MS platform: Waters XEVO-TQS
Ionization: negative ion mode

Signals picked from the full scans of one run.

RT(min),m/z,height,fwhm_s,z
10.23,281.365,1.7e6,32,-
10.23,93.272,1.7e6,63,-
10.28,119.009,2.6e6,66,-
10.28,283.926,2.5e6,105,-
10.28,479.555,1.8e6,18,-
10.28,451.646,1.7e6,32,-
10.28,118.753,1.7e6,47,-
10.28,267.025,1.7e6,116,-
10.28,267.154,1.7e6,50,-
10.28,256.526,1.6e6,13,-
10.32,450.942,4.0e6,119,-
10.32,119.073,2.4e6,119,-
10.32,173.108,1.9e6,21,-
10.36,451.262,3.8e6,24,-
10.36,227.206,1.6e6,26,-
10.41,284.246,2.5e6,82,-
10.41,151.853,2.0e6,76,-
10.41,452.286,2.0e6,34,-
10.41,93.016,1.7e6,79,-
10.45,266.833,2.1e6,145,-
10.45,632.540,1.8e6,55,-
10.45,266.641,1.7e6,61,-
10.50,172.916,3.0e6,18,-
10.50,478.979,2.2e6,37,-
10.50,499.079,1.9e6,40,-
10.54,264.785,2.3e6,69,-
10.54,151.725,2.1e6,24,-
10.54,284.502,1.8e6,50,-
10.54,269.266,1.6e6,21,-
10.54,451.774,1.6e6,74,-
10.58,450.686,5.5e6,153,-
10.58,77.201,1.7e6,32,-
10.63,265.041,2.4e6,24,-
10.63,283.990,2.0e6,113,-
10.63,451.902,1.8e6,53,-
10.63,311.005,1.7e6,50,-
10.63,452.222,1.6e6,24,-
10.67,265.233,3.2e6,24,-
10.67,451.710,2.9e6,18,-
10.67,269.074,2.2e6,34,-
10.67,136.040,1.7e6,61,-
10.72,269.202,1.9e6,50,-
10.76,178.422,4.3e6,42,-
10.76,61.451,1.9e6,47,-
10.80,283.862,1.7e6,119,-
10.80,367.211,1.7e6,24,-
10.85,451.006,3.2e6,148,-
10.85,451.326,3.2e6,87,-
10.85,265.169,3.0e6,18,-
10.85,479.491,1.7e6,76,-
10.85,498.503,1.7e6,69,-
10.85,367.083,1.7e6,74,-
10.89,477.699,3.9e6,21,-
10.89,284.310,2.1e6,71,-
10.89,115.104,2.1e6,40,-
10.89,479.171,2.1e6,95,-
10.89,185.080,1.8e6,40,-
10.89,170.932,1.7e6,16,-
10.89,227.334,1.6e6,29,-
10.94,256.334,2.4e6,29,-
10.94,93.208,1.8e6,34,-
10.94,325.089,1.6e6,21,-
10.94,267.346,1.6e6,29,-
10.98,451.134,4.3e6,116,-
11.02,95.128,2.7e6,34,-
11.02,152.109,2.6e6,71,-
11.02,498.439,2.6e6,40,-
11.02,449.597,2.3e6,76,-
11.02,267.282,1.9e6,13,-
11.02,266.577,1.7e6,40,-
11.07,254.606,3.3e6,79,-
11.07,256.206,2.5e6,45,-
11.07,156.847,2.0e6,58,-
11.07,284.438,1.9e6,69,-
11.11,478.531,3.6e6,74,-
11.11,479.427,2.2e6,45,-
11.11,479.107,2.2e6,32,-
11.15,478.659,3.5e6,32,-
11.15,283.798,2.0e6,42,-
11.15,172.788,2.0e6,79,-
11.15,172.852,1.9e6,45,-
11.15,452.222,1.7e6,26,-
11.15,498.311,1.7e6,26,-
11.15,254.542,1.6e6,79,-
11.20,498.887,2.8e6,32,-
11.20,479.299,2.1e6,66,-
11.20,256.526,1.7e6,47,-
11.20,156.655,1.6e6,42,-
11.24,266.705,1.7e6,171,-
11.29,152.045,2.3e6,45,-
11.29,227.078,1.8e6,71,-
11.29,136.040,1.8e6,34,-
11.29,156.783,1.6e6,47,-
11.33,478.211,5.0e6,47,-
11.33,255.566,4.9e6,113,-
11.33,478.915,2.7e6,29,-
11.33,92.952,2.1e6,61,-
11.33,93.144,2.0e6,34,-
11.37,451.198,3.9e6,32,-
11.37,248.972,1.7e6,18,-
11.42,241.226,2.1e6,61,-
11.42,268.690,1.7e6,18,-
11.46,136.936,2.6e6,18,-
11.46,265.105,2.5e6,92,-
11.46,199.101,1.9e6,55,-
11.46,478.979,1.8e6,50,-
11.46,576.532,1.7e6,18,-
11.51,451.070,4.7e6,47,-
11.51,146.987,2.3e6,16,-
11.55,256.398,2.5e6,32,-
11.55,168.947,1.6e6,40,-
11.59,256.462,2.2e6,40,-
11.59,114.912,2.0e6,113,-
11.59,293.017,1.9e6,18,-
11.59,281.237,1.8e6,21,-
11.59,498.247,1.6e6,24,-
11.64,451.518,2.9e6,26,-
11.64,268.882,1.9e6,53,-
11.64,146.923,1.7e6,55,-
11.64,146.859,1.6e6,69,-
11.68,477.635,1.6e6,95,-
11.73,498.887,2.6e6,26,-
11.73,137.128,1.8e6,55,-
11.77,118.945,2.1e6,29,-
11.77,135.911,1.8e6,34,-
11.77,281.045,1.7e6,47,-
11.81,268.818,1.7e6,69,-
11.81,226.886,1.6e6,21,-
11.86,151.725,2.5e6,40,-
11.86,114.784,1.9e6,45,-
11.86,136.104,1.6e6,29,-
11.90,114.720,2.2e6,16,-
11.90,95.064,2.1e6,18,-
11.90,170.868,1.9e6,24,-
11.90,267.154,1.7e6,47,-
11.95,89.046,2.2e6,24,-
11.95,169.139,2.1e6,16,-
11.95,264.785,1.9e6,37,-
11.95,168.755,1.8e6,18,-
11.99,180.471,2.2e6,32,-
11.99,200.829,1.9e6,66,-
11.99,157.039,1.6e6,61,-
12.03,264.721,2.3e6,87,-
12.03,499.079,1.9e6,58,-
12.03,283.798,1.6e6,129,-
12.08,92.631,3.5e6,13,-
12.08,255.886,2.4e6,26,-
12.08,296.986,1.8e6,24,-
12.08,61.451,1.7e6,55,-
12.12,93.208,3.4e6,16,-
12.12,200.894,2.0e6,79,-
12.12,137.000,1.6e6,74,-
12.16,283.862,1.8e6,140,-
12.21,282.646,4.1e6,142,-
12.21,451.390,3.0e6,32,-
12.21,141.353,1.9e6,69,-
12.25,216.707,1.0e7,121,-
12.25,478.787,2.3e6,26,-
12.25,266.961,2.0e6,66,-
12.25,479.427,1.9e6,90,-
12.25,135.975,1.8e6,71,-
12.25,267.025,1.8e6,37,-
12.25,168.627,1.8e6,40,-
12.25,280.981,1.6e6,18,-
12.30,499.015,2.2e6,148,-
12.30,227.078,2.1e6,21,-
12.30,156.975,1.9e6,58,-
12.38,217.411,3.0e6,13,-
12.38,201.150,1.8e6,63,-
12.43,451.646,2.6e6,24,-
12.43,367.468,1.9e6,18,-
12.47,266.641,1.9e6,55,-
12.52,478.467,4.5e6,34,-
12.52,156.783,2.5e6,18,-
12.52,173.108,1.8e6,61,-
12.56,264.977,1.9e6,42,-
12.56,150.381,1.9e6,32,-
12.56,576.276,1.8e6,29,-
12.56,174.837,1.6e6,47,-
12.60,216.578,8.7e6,111,-
12.60,147.051,1.9e6,37,-
12.60,147.115,1.6e6,24,-
12.65,216.642,9.1e6,132,-
12.65,216.450,5.5e6,100,-
12.65,284.374,2.2e6,47,-
12.65,152.237,2.1e6,47,-
12.65,200.958,1.9e6,40,-
12.65,170.804,1.6e6,58,-
12.69,201.022,2.3e6,18,-
12.69,498.375,2.0e6,29,-
12.74,180.279,3.5e6,145,-
12.74,498.695,2.3e6,45,-
12.78,217.795,2.0e6,47,-
12.78,479.171,1.6e6,42,-
12.78,267.089,1.6e6,69,-
12.82,216.771,1.0e7,134,-
12.82,217.219,9.5e6,132,-
12.82,255.630,4.1e6,40,-
12.82,218.051,2.6e6,18,-
12.82,92.695,2.3e6,63,-
